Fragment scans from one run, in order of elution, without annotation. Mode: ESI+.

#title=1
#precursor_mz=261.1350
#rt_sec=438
260.9574 : 5
261.0808 : 12
261.1266 : 100

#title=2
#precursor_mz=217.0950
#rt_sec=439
134.8859 : 75
153.9327 : 45
164.1165 : 100
175.1204 : 57
195.0487 : 45

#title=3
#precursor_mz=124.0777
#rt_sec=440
101.9475 : 71
115.9631 : 100

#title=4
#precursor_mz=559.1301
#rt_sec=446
133.0843 : 3
140.9508 : 4
179.9387 : 4
191.0002 : 3
194.9833 : 3
201.0494 : 3
223.0880 : 7
227.0397 : 3
237.1484 : 3
272.9779 : 4
297.0840 : 4
307.3164 : 3
357.0689 : 7
363.9462 : 4
471.1543 : 4
556.1003 : 3
557.4199 : 6
559.1298 : 100

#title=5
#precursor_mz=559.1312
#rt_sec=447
133.9717 : 4
202.9527 : 4
209.0247 : 6
265.0189 : 5
281.0609 : 4
299.0786 : 6
300.0837 : 7
307.1445 : 5
327.9837 : 4
340.9935 : 6
345.9823 : 4
356.0728 : 4
357.0656 : 6
373.1067 : 5
521.1196 : 4
525.0156 : 4
556.3354 : 4
559.1343 : 100

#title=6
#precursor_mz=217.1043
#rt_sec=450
135.9233 : 4
140.1030 : 4
159.0889 : 5
203.1062 : 4
217.1042 : 100

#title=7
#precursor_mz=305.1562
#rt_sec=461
82.9456 : 7
85.9232 : 5
167.9892 : 6
172.9147 : 7
194.9412 : 6
221.1524 : 6
249.1075 : 6
262.1151 : 7
262.8344 : 5
303.1532 : 9
305.1597 : 100

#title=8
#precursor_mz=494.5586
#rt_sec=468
107.1069 : 5
119.9552 : 5
124.0310 : 5
181.1301 : 5
201.0736 : 4
231.0640 : 13
242.1441 : 5
301.7909 : 4
315.0346 : 9
358.2053 : 9
380.9600 : 6
430.1996 : 4
436.2086 : 5
476.2423 : 6
492.6024 : 5
494.5646 : 100

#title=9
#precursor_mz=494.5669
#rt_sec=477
174.0160 : 8
197.1355 : 8
259.0818 : 5
300.2676 : 5
357.1899 : 8
404.7613 : 8
471.8867 : 6
481.3460 : 7
492.4081 : 5
494.5663 : 100

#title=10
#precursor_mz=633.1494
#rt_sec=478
118.0018 : 2
224.0633 : 6
227.0570 : 4
266.9974 : 3
282.0515 : 4
283.0386 : 3
299.0590 : 5
300.0561 : 4
301.0546 : 3
355.0624 : 3
357.0674 : 9
371.0710 : 3
371.1064 : 7
372.1053 : 4
372.7014 : 3
373.0976 : 10
631.3730 : 3
633.1516 : 100

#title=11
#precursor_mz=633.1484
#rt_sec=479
111.1163 : 4
147.1212 : 4
177.0169 : 4
208.0201 : 4
223.0612 : 4
226.0411 : 4
299.0746 : 9
300.0370 : 4
301.0617 : 6
355.0667 : 6
357.0625 : 6
372.0954 : 5
373.0936 : 15
417.2299 : 5
481.0396 : 5
630.3042 : 4
631.0862 : 4
633.1536 : 100

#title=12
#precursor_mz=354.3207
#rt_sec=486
75.0212 : 7
99.0620 : 11
99.0901 : 8
113.0774 : 5
137.0639 : 6
141.1253 : 11
163.1100 : 17
184.0578 : 7
251.2037 : 6
279.1671 : 8
310.3146 : 8
313.2848 : 6
313.3105 : 6
314.2952 : 11
330.8721 : 6
331.2988 : 100
332.2908 : 12
354.3200 : 43

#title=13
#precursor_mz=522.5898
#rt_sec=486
83.0867 : 9
109.1015 : 9
123.0409 : 6
162.0536 : 7
237.1213 : 5
238.0243 : 6
294.7937 : 7
331.2921 : 6
341.3032 : 5
341.3384 : 5
406.8800 : 8
434.6747 : 6
435.7914 : 6
450.3141 : 10
453.2112 : 5
522.5962 : 100

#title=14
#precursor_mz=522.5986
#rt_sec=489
126.1015 : 7
135.0046 : 7
244.8324 : 7
270.3197 : 11
299.1963 : 10
307.7927 : 7
321.1693 : 11
342.7726 : 7
383.0106 : 6
405.7046 : 21
456.0166 : 6
473.4565 : 5
520.4489 : 6
520.5837 : 6
522.5983 : 100

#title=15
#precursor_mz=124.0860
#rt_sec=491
83.0609 : 4
115.9645 : 3
124.0861 : 100

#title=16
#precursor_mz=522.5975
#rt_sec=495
125.1218 : 5
173.0802 : 7
181.0839 : 5
190.9182 : 3
196.8665 : 4
218.1277 : 5
221.1156 : 4
247.0996 : 4
297.1765 : 5
298.3528 : 5
312.2201 : 4
353.1210 : 6
363.0027 : 3
386.2124 : 5
447.3201 : 5
459.9020 : 5
481.9702 : 6
522.6015 : 100

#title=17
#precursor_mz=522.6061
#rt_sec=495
134.0987 : 58
181.0845 : 78
270.3106 : 56
270.3357 : 53
273.2480 : 67
300.2168 : 56
302.0829 : 44
321.2381 : 53
369.7566 : 53
402.7488 : 72
430.9687 : 69
445.3984 : 72
459.3029 : 47
481.2890 : 100
501.4326 : 64
519.3420 : 47
520.3752 : 75
520.5828 : 58

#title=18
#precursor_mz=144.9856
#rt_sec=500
121.9659 : 100
131.9597 : 26
133.9598 : 5
144.9828 : 34

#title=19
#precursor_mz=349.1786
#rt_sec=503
83.0871 : 96
94.0717 : 73
189.1269 : 73
236.9325 : 88
249.1497 : 88
277.2119 : 77
310.3068 : 62
347.1466 : 100

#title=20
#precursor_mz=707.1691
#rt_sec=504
90.9824 : 8
99.0781 : 9
227.0386 : 9
275.0691 : 9
299.0660 : 8
356.1113 : 9
359.0684 : 12
371.1038 : 15
374.0938 : 8
431.0894 : 9
443.2338 : 8
447.1267 : 15
489.3316 : 8
645.3515 : 8
689.0349 : 8
704.1755 : 11
705.4720 : 11
707.1627 : 100

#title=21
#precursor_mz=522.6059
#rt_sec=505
85.1033 : 63
115.0772 : 55
147.1150 : 68
190.9098 : 76
211.0916 : 58
235.0601 : 100
250.0542 : 45
270.3205 : 61
272.8460 : 45
444.9058 : 58
481.2872 : 55
485.8811 : 58
507.4159 : 47
520.3438 : 92

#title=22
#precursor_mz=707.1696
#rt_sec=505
173.0424 : 3
222.9754 : 3
223.0643 : 3
225.0364 : 3
225.0627 : 3
283.0316 : 3
287.0047 : 3
299.0771 : 3
356.0680 : 4
357.0723 : 3
362.0250 : 4
371.0987 : 5
372.0995 : 6
373.0959 : 4
430.0998 : 3
447.1227 : 4
523.4773 : 3
707.1670 : 100

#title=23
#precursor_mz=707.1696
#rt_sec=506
223.0635 : 5
225.0608 : 8
283.0547 : 4
297.1010 : 4
299.0784 : 7
321.1983 : 4
355.0675 : 4
357.0765 : 7
372.1032 : 7
373.0944 : 4
374.0934 : 5
394.1414 : 4
401.2956 : 5
431.0872 : 6
447.1279 : 6
448.1157 : 9
482.3982 : 4
707.1703 : 100

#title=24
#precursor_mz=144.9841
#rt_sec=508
103.9500 : 4
117.9547 : 4
121.9628 : 100
123.9650 : 14
131.9625 : 36
144.9865 : 21

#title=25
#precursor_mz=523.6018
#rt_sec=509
80.9530 : 65
97.0666 : 54
123.0468 : 43
133.0662 : 83
159.0594 : 67
172.9565 : 37
190.9036 : 39
205.0972 : 41
217.9999 : 48
254.1196 : 43
346.2769 : 72
356.0453 : 43
358.1747 : 41
447.2341 : 48
520.3464 : 43
520.5757 : 100
521.2587 : 43
521.5277 : 39

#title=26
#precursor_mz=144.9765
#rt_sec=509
121.9668 : 100
128.0520 : 5
131.9598 : 60
133.9603 : 5

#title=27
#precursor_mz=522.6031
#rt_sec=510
80.0281 : 4
83.0185 : 3
124.0879 : 4
193.1219 : 3
216.9249 : 6
265.0972 : 3
270.3103 : 5
271.3154 : 3
272.1820 : 4
274.7103 : 3
283.2800 : 3
350.3088 : 3
353.2888 : 3
385.2306 : 3
477.4568 : 4
505.4629 : 3
520.3344 : 3
522.5979 : 100

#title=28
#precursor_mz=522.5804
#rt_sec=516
177.1125 : 69
182.9897 : 56
188.9086 : 100
190.8966 : 90
198.2042 : 56
231.0540 : 85
293.1511 : 62
321.0762 : 54
357.1385 : 67
358.7804 : 64
402.7894 : 59
427.1967 : 97
437.6938 : 67
441.7953 : 59
454.0906 : 59
459.1413 : 59
487.2467 : 67
520.5759 : 74

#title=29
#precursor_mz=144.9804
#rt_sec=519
115.9559 : 3
121.9657 : 100
131.9610 : 42
132.9626 : 5
144.9823 : 41

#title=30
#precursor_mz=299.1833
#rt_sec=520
89.0623 : 13
175.1245 : 10
177.1077 : 9
182.0943 : 6
217.1187 : 6
241.1674 : 6
247.8963 : 6
253.1857 : 6
261.1265 : 5
280.1987 : 7
297.2892 : 8
299.1803 : 100

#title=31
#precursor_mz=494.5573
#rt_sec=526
108.0412 : 87
123.0403 : 97
152.0396 : 80
152.1472 : 80
183.1401 : 83
191.9010 : 63
251.2040 : 100
270.3161 : 63
284.8139 : 83
297.8092 : 97
328.8176 : 57
345.2744 : 63
352.0906 : 73
378.2577 : 63
383.1604 : 70
405.3201 : 67
419.1821 : 97
477.4838 : 63

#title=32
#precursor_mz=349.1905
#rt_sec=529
98.9739 : 58
101.0568 : 42
110.0613 : 40
141.1609 : 42
279.0656 : 32
302.0523 : 58
332.9716 : 38
347.1959 : 100

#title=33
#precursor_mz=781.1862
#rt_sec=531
157.1050 : 9
184.0866 : 14
185.1224 : 10
211.1325 : 9
223.0616 : 8
225.0433 : 9
235.0941 : 8
266.9990 : 10
267.1958 : 9
267.9999 : 9
299.0715 : 11
342.7703 : 8
355.0770 : 8
371.0969 : 21
372.1062 : 9
373.1001 : 9
505.1229 : 8
781.1887 : 100

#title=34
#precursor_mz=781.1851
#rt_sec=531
115.0740 : 6
195.8044 : 8
223.0531 : 9
227.0413 : 8
247.8222 : 6
250.0020 : 6
285.0078 : 12
297.0881 : 8
299.0655 : 7
342.0209 : 8
357.0746 : 8
372.1019 : 10
373.1040 : 6
384.2185 : 7
445.1268 : 9
591.3818 : 8
716.2520 : 8
781.1907 : 100

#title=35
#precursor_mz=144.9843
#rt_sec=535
103.9558 : 3
121.9657 : 100
123.9622 : 5
131.9599 : 73
132.9270 : 3
144.9816 : 51

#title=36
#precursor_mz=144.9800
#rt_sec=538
121.9649 : 100
123.9666 : 4
131.9620 : 55
133.9632 : 3
143.0721 : 2
144.9818 : 40

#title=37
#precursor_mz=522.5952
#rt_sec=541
162.9128 : 3
188.9052 : 3
190.9028 : 4
251.1959 : 3
290.8286 : 2
313.7791 : 5
344.7668 : 2
347.1770 : 3
385.1861 : 3
414.3871 : 3
421.2665 : 3
441.8055 : 2
452.2816 : 2
473.8309 : 2
481.2418 : 2
520.3231 : 2
520.6136 : 3
522.5972 : 100

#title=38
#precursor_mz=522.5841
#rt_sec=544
84.0892 : 18
168.0578 : 37
187.9413 : 19
190.9015 : 100
223.0964 : 24
251.0870 : 16
270.3135 : 31
271.0324 : 20
287.0145 : 17
352.9527 : 18
357.1460 : 31
361.0434 : 34
371.2143 : 15
415.0346 : 16
460.2938 : 21
518.5199 : 16
519.3276 : 29
520.3401 : 22

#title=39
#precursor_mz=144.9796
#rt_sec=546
121.9653 : 100
122.9662 : 3
123.9613 : 10
131.9611 : 60
144.9814 : 62

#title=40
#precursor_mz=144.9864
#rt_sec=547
86.0591 : 2
121.9659 : 100
123.9635 : 8
131.9231 : 3
131.9618 : 45
132.9608 : 4
133.9596 : 3

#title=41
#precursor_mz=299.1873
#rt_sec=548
85.1040 : 6
89.0553 : 9
95.0482 : 8
96.0862 : 8
107.0108 : 6
123.0793 : 6
145.0639 : 6
173.0636 : 8
184.1430 : 9
184.8885 : 13
228.1209 : 8
283.1814 : 7
299.1842 : 100

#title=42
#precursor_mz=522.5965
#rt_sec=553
107.0865 : 3
150.0242 : 2
173.0674 : 3
185.9600 : 3
186.0440 : 2
187.0634 : 3
190.8986 : 4
213.0827 : 2
217.0966 : 3
280.2212 : 2
298.3421 : 3
307.9566 : 2
353.1180 : 3
357.0268 : 3
482.9739 : 2
503.3317 : 2
520.0604 : 3
522.5951 : 100

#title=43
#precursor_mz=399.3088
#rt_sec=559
119.9555 : 6
123.0422 : 8
135.0061 : 6
135.0803 : 8
147.0991 : 16
149.1398 : 9
159.9788 : 9
165.0560 : 9
168.0713 : 8
184.8849 : 6
245.0943 : 10
255.0190 : 8
269.0989 : 7
346.8630 : 8
354.9498 : 8
363.1801 : 6
397.3283 : 16
399.3062 : 100

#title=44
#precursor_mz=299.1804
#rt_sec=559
86.0854 : 9
90.9754 : 5
110.1049 : 6
133.0854 : 6
165.0897 : 12
167.1420 : 7
169.0893 : 7
197.1352 : 6
216.1287 : 6
230.9890 : 8
239.1209 : 7
253.1805 : 10
268.0052 : 8
283.1776 : 7
297.1577 : 8
299.1807 : 100

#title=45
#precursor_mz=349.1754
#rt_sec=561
123.0397 : 52
197.1188 : 34
231.0912 : 41
249.1330 : 38
277.1071 : 34
333.2756 : 43
347.1794 : 100

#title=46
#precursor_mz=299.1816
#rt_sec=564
123.1156 : 10
125.0945 : 5
144.0765 : 7
234.0031 : 5
253.1819 : 8
299.1833 : 100

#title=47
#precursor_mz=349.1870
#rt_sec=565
99.0793 : 3
143.0994 : 4
179.1023 : 4
198.9542 : 3
289.1319 : 3
318.2885 : 7
333.1950 : 6
349.1838 : 100

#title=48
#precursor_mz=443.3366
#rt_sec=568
109.1008 : 9
123.0414 : 7
137.1376 : 10
173.0797 : 10
193.0802 : 8
230.0893 : 8
235.1401 : 6
237.1407 : 9
267.1030 : 7
273.0098 : 8
275.0396 : 7
401.0347 : 7
441.1545 : 7
441.2012 : 11
441.2925 : 10
441.3251 : 23
441.3648 : 7
443.3333 : 100

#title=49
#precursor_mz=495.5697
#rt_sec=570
115.9638 : 11
142.9981 : 11
158.9642 : 10
164.0937 : 13
211.0574 : 13
217.1063 : 10
233.8011 : 11
275.8008 : 13
282.8233 : 19
295.1133 : 11
298.1766 : 10
302.8281 : 10
318.7982 : 13
383.2160 : 14
410.7715 : 10
451.9897 : 10
493.2410 : 17
495.5661 : 100

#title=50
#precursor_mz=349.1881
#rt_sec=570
86.0884 : 50
151.0342 : 50
219.0079 : 100
236.9308 : 53
259.1620 : 97
347.1758 : 97

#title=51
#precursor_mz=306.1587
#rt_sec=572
80.9492 : 9
131.0850 : 7
142.9713 : 7
167.9925 : 6
180.9288 : 6
192.9802 : 8
226.1448 : 11
235.0721 : 8
235.8975 : 6
245.0259 : 5
259.1093 : 6
262.2254 : 6
262.8975 : 11
281.9179 : 6
303.0341 : 6
304.2636 : 9
306.1592 : 100

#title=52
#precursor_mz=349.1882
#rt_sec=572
158.0758 : 5
164.1166 : 5
211.0909 : 5
235.0991 : 7
244.1355 : 7
305.2534 : 5
308.1563 : 4
347.1702 : 6
349.1880 : 100

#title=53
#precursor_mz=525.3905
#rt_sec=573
109.0993 : 4
177.1053 : 5
190.9004 : 23
203.0545 : 7
209.0778 : 12
209.9139 : 4
231.9223 : 6
234.0383 : 5
267.1086 : 7
315.0064 : 5
326.7643 : 6
327.0823 : 4
329.0534 : 7
452.1980 : 5
522.5997 : 100
523.2982 : 6
523.6029 : 74
525.3896 : 77

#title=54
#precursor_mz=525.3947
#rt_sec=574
122.1065 : 4
132.9904 : 3
137.0580 : 4
143.0527 : 3
157.0667 : 3
168.9699 : 3
179.1168 : 4
190.9027 : 21
192.8849 : 3
233.0841 : 4
233.1419 : 3
359.1686 : 3
496.1757 : 3
522.5104 : 3
522.5983 : 100
523.2822 : 4
523.6005 : 48
525.3915 : 28

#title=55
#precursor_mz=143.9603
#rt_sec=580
91.9405 : 5
114.9546 : 6
121.9456 : 5
121.9660 : 93
126.9665 : 7
131.9625 : 100
142.1223 : 6

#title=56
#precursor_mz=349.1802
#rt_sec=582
111.0437 : 7
148.1206 : 8
157.9936 : 11
163.0663 : 5
205.0941 : 6
220.1397 : 6
249.1566 : 10
334.1899 : 7
347.1772 : 23
347.2251 : 6
349.1847 : 100

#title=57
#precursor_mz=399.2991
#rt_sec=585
80.9501 : 45
115.9605 : 68
117.9639 : 50
131.0768 : 40
149.9837 : 45
166.1027 : 45
190.9046 : 47
211.0662 : 55
222.9625 : 56
255.0405 : 44
268.1314 : 52
328.9708 : 52
336.9729 : 44
360.9876 : 45
367.9966 : 82
368.9955 : 42
393.9612 : 55
397.2939 : 100

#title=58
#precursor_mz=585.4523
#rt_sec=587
80.9439 : 17
81.0338 : 8
125.0798 : 6
131.9567 : 7
197.0835 : 8
207.1319 : 5
268.9866 : 6
283.1180 : 8
419.0577 : 7
427.1724 : 6
499.2418 : 6
511.2463 : 8
530.3961 : 7
541.0167 : 6
558.0193 : 15
583.2648 : 14
583.5923 : 7
585.4511 : 100

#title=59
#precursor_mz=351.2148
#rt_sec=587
121.0639 : 6
124.0330 : 6
156.0110 : 6
223.0928 : 6
226.8707 : 7
265.0481 : 5
277.1029 : 5
287.2020 : 9
310.0346 : 8
311.9590 : 5
349.1864 : 100
351.2112 : 42

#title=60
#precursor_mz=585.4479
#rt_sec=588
205.0419 : 3
226.9157 : 3
246.9739 : 2
248.8541 : 3
249.8601 : 3
309.3479 : 3
352.7978 : 2
418.7659 : 3
421.0020 : 2
435.2323 : 3
475.9911 : 3
495.9904 : 4
520.7614 : 3
529.3834 : 5
558.0169 : 12
583.3124 : 5
583.5646 : 3
585.4477 : 100

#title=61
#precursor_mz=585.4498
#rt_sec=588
88.0600 : 1
107.9710 : 1
137.0571 : 1
190.9045 : 1
206.9694 : 1
225.0693 : 2
251.1250 : 1
267.1667 : 1
292.9289 : 2
311.1338 : 1
411.0092 : 1
425.2238 : 1
451.7814 : 1
488.9861 : 2
529.3864 : 2
558.0158 : 5
583.3146 : 2
585.4492 : 100

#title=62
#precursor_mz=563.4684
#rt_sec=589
123.0336 : 9
139.0416 : 9
151.1326 : 9
191.1068 : 16
209.1193 : 69
210.1246 : 9
219.0998 : 23
237.1137 : 100
238.1154 : 10
282.2828 : 11
285.3009 : 9
293.1729 : 39
310.3112 : 14
349.1771 : 10
429.2622 : 9
507.4072 : 34
560.5175 : 17
561.3181 : 9

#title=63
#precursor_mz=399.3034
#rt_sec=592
115.9646 : 16
126.9670 : 10
133.9781 : 12
149.9874 : 7
159.9727 : 8
183.9530 : 10
188.0974 : 9
190.8992 : 9
195.0981 : 11
230.8787 : 8
248.9809 : 7
269.9477 : 7
358.9965 : 10
360.4288 : 13
367.9951 : 10
387.0192 : 13
397.2267 : 8
399.3088 : 100

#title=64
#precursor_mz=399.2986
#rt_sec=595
87.0524 : 48
90.9757 : 33
121.0626 : 38
153.0946 : 41
184.8903 : 31
188.8928 : 41
228.9157 : 56
247.9298 : 34
253.0825 : 34
267.1203 : 34
311.9490 : 43
327.8190 : 31
333.1642 : 29
351.1871 : 48
396.9931 : 52
397.1824 : 43
397.2887 : 100
397.3349 : 56

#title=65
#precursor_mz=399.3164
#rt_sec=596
115.9617 : 100
117.9602 : 39
132.9617 : 25
148.9630 : 31
159.9828 : 37
168.8953 : 30
180.1109 : 25
237.1121 : 30
247.9411 : 26
294.9347 : 28
317.9768 : 25
321.9438 : 44
332.2026 : 36
368.9928 : 27
378.0019 : 53
381.3559 : 26
396.9943 : 35
397.2913 : 34

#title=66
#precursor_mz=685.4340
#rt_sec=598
128.0685 : 7
173.0762 : 13
181.0894 : 16
190.9031 : 12
192.9005 : 9
220.9201 : 7
253.0131 : 8
263.2053 : 9
312.8498 : 7
322.1999 : 9
352.2513 : 9
381.2235 : 7
439.2828 : 7
469.8137 : 10
516.9651 : 9
665.4467 : 9
683.3285 : 10
685.4423 : 100

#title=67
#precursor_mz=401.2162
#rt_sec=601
106.9373 : 6
115.9660 : 12
117.9527 : 6
117.9654 : 7
119.9563 : 7
123.0414 : 13
131.9752 : 7
173.0870 : 7
189.0320 : 8
228.9032 : 8
326.0917 : 6
336.9790 : 6
337.0869 : 8
343.1809 : 6
352.6777 : 26
399.1984 : 6
399.2360 : 6
399.3078 : 100

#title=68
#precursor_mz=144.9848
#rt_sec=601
103.9550 : 2
121.9653 : 100
123.9656 : 8
131.9357 : 2
131.9621 : 45
132.9617 : 6
133.9624 : 2
144.9816 : 43

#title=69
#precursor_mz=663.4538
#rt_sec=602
247.1742 : 7
251.0422 : 9
260.9393 : 5
284.8241 : 5
307.1035 : 5
327.0800 : 28
330.8449 : 5
383.1393 : 11
384.1289 : 5
439.2065 : 15
495.2635 : 45
496.2706 : 16
551.3300 : 26
552.3233 : 9
607.3931 : 35
608.3860 : 11
660.3426 : 6
663.4575 : 100

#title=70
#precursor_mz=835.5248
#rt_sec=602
81.0330 : 7
155.0662 : 9
173.0775 : 100
256.1253 : 8
351.1466 : 7
381.1898 : 7
416.2638 : 11
473.9829 : 8
490.8705 : 7
641.9361 : 7
665.3221 : 11
670.3558 : 8
685.4094 : 8
710.9375 : 7
719.5167 : 8
814.2474 : 7
824.2321 : 7
833.3504 : 18

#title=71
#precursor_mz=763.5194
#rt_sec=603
101.0702 : 100
102.0707 : 15
260.9940 : 4
277.1548 : 4
322.2172 : 5
329.1634 : 4
330.9833 : 5
366.7437 : 5
403.7739 : 4
439.1820 : 5
447.2882 : 6
487.3298 : 4
527.0270 : 4
548.3146 : 4
582.3810 : 4
623.0345 : 6
628.7504 : 5
700.4641 : 4

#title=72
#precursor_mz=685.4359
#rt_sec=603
685.4355 : 100

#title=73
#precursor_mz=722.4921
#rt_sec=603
251.0485 : 2
327.0781 : 5
383.1389 : 6
439.2074 : 7
440.2142 : 3
495.2680 : 15
551.3231 : 11
552.3281 : 5
607.3937 : 10
608.3957 : 3
663.4580 : 21
664.4556 : 5
685.4378 : 100
686.4413 : 29

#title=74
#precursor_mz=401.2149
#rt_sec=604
115.9623 : 17
117.9588 : 12
133.9786 : 9
162.9088 : 9
173.0878 : 9
174.1492 : 10
235.0798 : 10
262.0499 : 9
278.0819 : 22
303.9607 : 11
352.6797 : 55
353.1815 : 40
353.6856 : 13
354.6690 : 10
360.1810 : 13
361.6917 : 9
377.9971 : 14
399.3090 : 100
